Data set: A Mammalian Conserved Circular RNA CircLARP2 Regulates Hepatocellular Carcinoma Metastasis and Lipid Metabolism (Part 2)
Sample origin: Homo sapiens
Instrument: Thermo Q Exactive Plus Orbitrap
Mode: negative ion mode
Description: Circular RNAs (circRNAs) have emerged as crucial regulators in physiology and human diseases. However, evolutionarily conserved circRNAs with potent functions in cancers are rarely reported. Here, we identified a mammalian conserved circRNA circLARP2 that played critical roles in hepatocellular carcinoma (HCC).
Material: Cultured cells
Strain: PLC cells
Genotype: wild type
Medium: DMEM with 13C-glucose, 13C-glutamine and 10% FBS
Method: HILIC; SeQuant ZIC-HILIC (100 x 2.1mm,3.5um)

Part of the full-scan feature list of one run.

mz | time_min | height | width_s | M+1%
123.009 | 0.89 | 1.6e5 | 128 | -
170.871 | 0.90 | 7.7e5 | 74 | -
258.916 | 0.90 | 1.7e5 | 100 | -
287.798 | 0.91 | 1.5e5 | 15 | -
127.015 | 0.92 | 5.6e5 | 113 | -
225.897 | 0.93 | 4.5e5 | 95 | -
182.896 | 0.93 | 3.5e5 | 71 | -
227.894 | 0.94 | 1.7e5 | 92 | -
197.902 | 0.95 | 2.8e5 | 89 | -
306.772 | 0.95 | 1.5e5 | 56 | -
316.801 | 0.95 | 1.6e5 | 61 | -
131.035 | 0.96 | 2.7e5 | 41 | -
299.973 | 1.00 | 4.6e5 | 2 | 11
164.071 | 1.01 | 3.7e5 | 2 | -
187.861 | 1.02 | 4.5e5 | 67 | -
162.893 | 1.02 | 2.3e5 | 93 | -
200.093 | 1.02 | 1.6e5 | 2 | -
141.868 | 1.02 | 2.0e5 | 69 | -
189.858 | 1.03 | 3.0e5 | 67 | -
272.023 | 1.03 | 5.1e5 | 2 | 10
307.999 | 1.03 | 3.2e5 | 2 | -
286.091 | 1.03 | 2.8e5 | 2 | -
146.082 | 1.03 | 2.2e5 | 2 | -
271.015 | 1.03 | 2.2e5 | 2 | -
306.992 | 1.03 | 2.1e5 | 2 | -
318.028 | 1.03 | 1.5e5 | 2 | -
145.931 | 1.04 | 8.6e5 | 95 | -
132.868 | 1.04 | 3.7e5 | 50 | -
521.774 | 1.08 | 1.8e5 | 53 | -
620.121 | 1.12 | 1.9e5 | 20 | -
144.943 | 1.14 | 2.8e5 | 68 | -
614.101 | 1.18 | 2.0e5 | 21 | -
252.829 | 1.18 | 1.6e5 | 60 | -
297.827 | 1.18 | 3.7e5 | 73 | -
298.835 | 1.18 | 2.0e5 | 62 | -
622.128 | 1.19 | 2.6e5 | 21 | -
352.854 | 1.21 | 1.6e5 | 74 | -
134.047 | 1.21 | 4.4e5 | 4 | -
347.104 | 1.21 | 3.5e5 | 3 | 39
188.933 | 1.22 | 1.9e5 | 65 | -
160.893 | 1.22 | 1.6e5 | 89 | -
263.866 | 1.24 | 1.8e5 | 61 | -
375.843 | 1.24 | 1.5e5 | 75 | -
179.936 | 1.25 | 2.1e5 | 88 | -
326.830 | 1.27 | 3.2e5 | 61 | -
308.864 | 1.28 | 4.4e5 | 61 | -
307.856 | 1.32 | 1.1e6 | 66 | -
476.776 | 1.32 | 1.6e5 | 49 | -
156.895 | 1.32 | 1.5e5 | 106 | -
244.975 | 1.35 | 3.1e5 | 3 | -
234.946 | 1.36 | 1.6e5 | 3 | -
206.973 | 1.41 | 3.6e5 | 85 | -
349.013 | 1.42 | 3.8e5 | 4 | 16
203.082 | 1.42 | 1.8e5 | 3 | -
159.894 | 1.43 | 1.5e5 | 88 | -
181.051 | 1.44 | 4.3e5 | 4 | 10
224.084 | 1.45 | 2.3e5 | 3 | 12
202.108 | 1.46 | 1.6e5 | 3 | -
229.874 | 1.48 | 3.5e5 | 102 | -
239.903 | 1.49 | 4.0e5 | 96 | -
336.859 | 1.51 | 6.7e5 | 59 | -
340.836 | 1.51 | 2.0e5 | 53 | -
178.978 | 1.54 | 8.2e5 | 87 | -
453.786 | 1.54 | 2.3e5 | 51 | 19
256.955 | 1.54 | 1.6e5 | 77 | -
408.788 | 1.54 | 1.7e5 | 48 | -
262.858 | 1.60 | 2.2e5 | 59 | -
192.061 | 1.64 | 2.1e5 | 3 | -
114.951 | 1.70 | 1.7e5 | 59 | -
198.936 | 1.73 | 8.0e5 | 68 | -
170.941 | 1.73 | 2.3e5 | 63 | -
122.025 | 2.03 | 3.9e5 | 137 | 8
240.085 | 2.03 | 3.1e5 | 2 | 12
272.023 | 2.03 | 1.8e5 | 2 | -
128.035 | 2.11 | 2.1e5 | 58 | -
126.031 | 2.15 | 2.9e5 | 128 | -
181.048 | 2.17 | 2.0e5 | 2 | -
216.124 | 2.19 | 7.7e5 | 2 | 9
228.124 | 2.20 | 2.1e5 | 2 | -
165.019 | 2.20 | 2.0e5 | 3 | -
121.029 | 2.22 | 9.9e5 | 2 | 7
129.056 | 2.23 | 1.9e5 | 4 | -
340.059 | 2.27 | 3.6e5 | 2 | 17
244.061 | 2.27 | 2.4e5 | 2 | -
175.025 | 2.27 | 1.6e5 | 2 | -
230.140 | 2.27 | 3.1e5 | 2 | 13
203.092 | 2.28 | 2.8e5 | 2 | -
125.097 | 2.30 | 1.0e6 | 2 | 9
346.955 | 2.30 | 8.4e5 | 1 | 11
244.072 | 2.30 | 5.9e5 | 2 | 13
208.095 | 2.30 | 5.2e5 | 2 | 13
322.088 | 2.30 | 5.1e5 | 2 | 13
286.038 | 2.30 | 4.1e5 | 2 | -
331.036 | 2.30 | 3.1e5 | 2 | -
312.060 | 2.30 | 2.5e5 | 2 | -
209.045 | 2.30 | 2.2e5 | 2 | -
311.986 | 2.30 | 2.2e5 | 2 | -
350.949 | 2.30 | 2.2e5 | 1 | -
276.009 | 2.30 | 2.0e5 | 2 | -
377.041 | 2.30 | 2.0e5 | 2 | -
288.039 | 2.30 | 2.0e5 | 2 | -
390.076 | 2.30 | 2.0e5 | 1 | -
356.984 | 2.30 | 1.7e5 | 2 | -
142.124 | 2.30 | 1.6e5 | 1 | -
187.110 | 2.30 | 1.6e5 | 2 | -
247.119 | 2.31 | 4.9e5 | 2 | -
249.978 | 2.31 | 4.3e5 | 73 | -
259.816 | 2.31 | 2.8e5 | 18 | -
219.845 | 2.32 | 8.9e5 | 38 | -
255.822 | 2.32 | 8.5e5 | 18 | -
257.819 | 2.32 | 8.3e5 | 18 | -
221.842 | 2.32 | 5.2e5 | 40 | -
265.851 | 2.34 | 1.7e5 | 105 | -
242.140 | 2.35 | 7.7e5 | 2 | 14
186.077 | 2.35 | 4.1e5 | 2 | 15
259.081 | 2.36 | 2.8e5 | 2 | -
189.087 | 2.36 | 2.1e5 | 2 | -
190.091 | 2.36 | 1.7e5 | 2 | -
206.046 | 2.36 | 6.5e5 | 2 | -
174.104 | 2.36 | 3.0e5 | 2 | -
172.098 | 2.37 | 1.9e5 | 2 | -
245.103 | 2.37 | 1.6e5 | 2 | -
288.620 | 2.38 | 1.7e5 | 14 | -
195.064 | 2.38 | 9.7e5 | 2 | 8
263.051 | 2.38 | 2.9e5 | 2 | 11
111.081 | 2.38 | 2.4e5 | 2 | -
253.023 | 2.38 | 1.8e5 | 2 | -
247.100 | 2.39 | 3.8e5 | 2 | 13
245.151 | 2.39 | 2.9e5 | 3 | 13
245.093 | 2.39 | 2.1e5 | 2 | 17
171.103 | 2.39 | 1.7e5 | 3 | -
198.113 | 2.40 | 3.6e5 | 2 | 13
240.124 | 2.41 | 1.6e5 | 2 | -
279.614 | 2.41 | 4.1e5 | 17 | -
131.071 | 2.41 | 2.5e5 | 2 | -
259.119 | 2.43 | 1.6e5 | 2 | -
217.108 | 2.44 | 3.8e5 | 2 | 12
365.027 | 2.44 | 3.0e5 | 2 | 17
118.030 | 2.44 | 4.6e5 | 3 | -
312.114 | 2.45 | 2.4e5 | 2 | 22
329.122 | 2.45 | 2.0e5 | 2 | -
182.988 | 2.45 | 3.9e5 | 10 | -
268.117 | 2.45 | 2.1e5 | 2 | -
181.054 | 2.46 | 1.0e6 | 16 | -
164.927 | 2.47 | 1.7e5 | 73 | -
307.112 | 2.49 | 4.4e5 | 3 | 17
193.050 | 2.49 | 2.3e5 | 8 | -
127.076 | 2.49 | 9.2e5 | 2 | 8
241.073 | 2.49 | 2.9e5 | 2 | 15
261.036 | 2.49 | 2.1e5 | 2 | -
343.140 | 2.50 | 1.9e5 | 2 | -
201.113 | 2.50 | 1.5e5 | 6 | -
175.097 | 2.52 | 2.7e5 | 2 | -
142.051 | 2.52 | 2.1e5 | 2 | -
227.093 | 2.53 | 2.1e5 | 2 | -
212.129 | 2.54 | 5.2e5 | 2 | 11
125.097 | 2.55 | 7.3e5 | 2 | 10
277.067 | 2.55 | 7.0e5 | 2 | 11
370.070 | 2.55 | 4.5e5 | 2 | 21
345.054 | 2.55 | 2.9e5 | 2 | -
413.042 | 2.55 | 1.6e5 | 2 | -
267.038 | 2.55 | 3.6e5 | 2 | 12
335.026 | 2.55 | 1.8e5 | 2 | -
524.300 | 2.55 | 1.5e5 | 25 | -
374.241 | 2.56 | 7.5e5 | 2 | 19
364.212 | 2.56 | 3.5e5 | 2 | 14
243.124 | 2.56 | 1.9e5 | 2 | -
464.287 | 2.56 | 1.6e5 | 2 | -
119.947 | 2.56 | 1.6e5 | 47 | -
225.113 | 2.58 | 2.3e5 | 2 | -
189.113 | 2.59 | 2.3e5 | 3 | -
171.103 | 2.59 | 3.3e5 | 4 | 11
221.947 | 2.60 | 3.9e5 | 79 | -
137.024 | 2.63 | 2.2e5 | 3 | -
183.005 | 2.64 | 2.2e5 | 2 | -
169.087 | 2.64 | 2.3e5 | 2 | -
280.622 | 2.65 | 9.3e5 | 9 | 32
562.252 | 2.65 | 1.7e5 | 10 | 36
296.890 | 2.66 | 1.7e5 | 37 | -
344.244 | 2.66 | 3.6e5 | 2 | 22
229.062 | 2.67 | 2.2e5 | 2 | 20
145.087 | 2.68 | 1.1e6 | 2 | 8
287.140 | 2.68 | 9.2e5 | 2 | 16
433.105 | 2.68 | 5.5e5 | 2 | 22
213.074 | 2.68 | 1.7e5 | 2 | -
501.093 | 2.68 | 1.6e5 | 2 | 31
226.145 | 2.69 | 2.1e5 | 2 | -
192.049 | 2.71 | 5.9e5 | 2 | 10
333.092 | 2.71 | 2.4e5 | 2 | 20
223.095 | 2.71 | 2.3e5 | 2 | -
223.028 | 2.71 | 1.7e5 | 2 | -
421.187 | 2.73 | 4.4e5 | 2 | 25
369.239 | 2.73 | 2.0e5 | 2 | -
900.602 | 2.73 | 1.5e5 | 43 | 90
190.051 | 2.73 | 4.6e5 | 2 | -
156.066 | 2.73 | 3.1e5 | 3 | -
269.139 | 2.73 | 3.0e5 | 2 | 19
885.551 | 2.73 | 2.7e5 | 44 | -
336.206 | 2.75 | 4.4e5 | 3 | 15
346.235 | 2.75 | 7.5e5 | 3 | 17
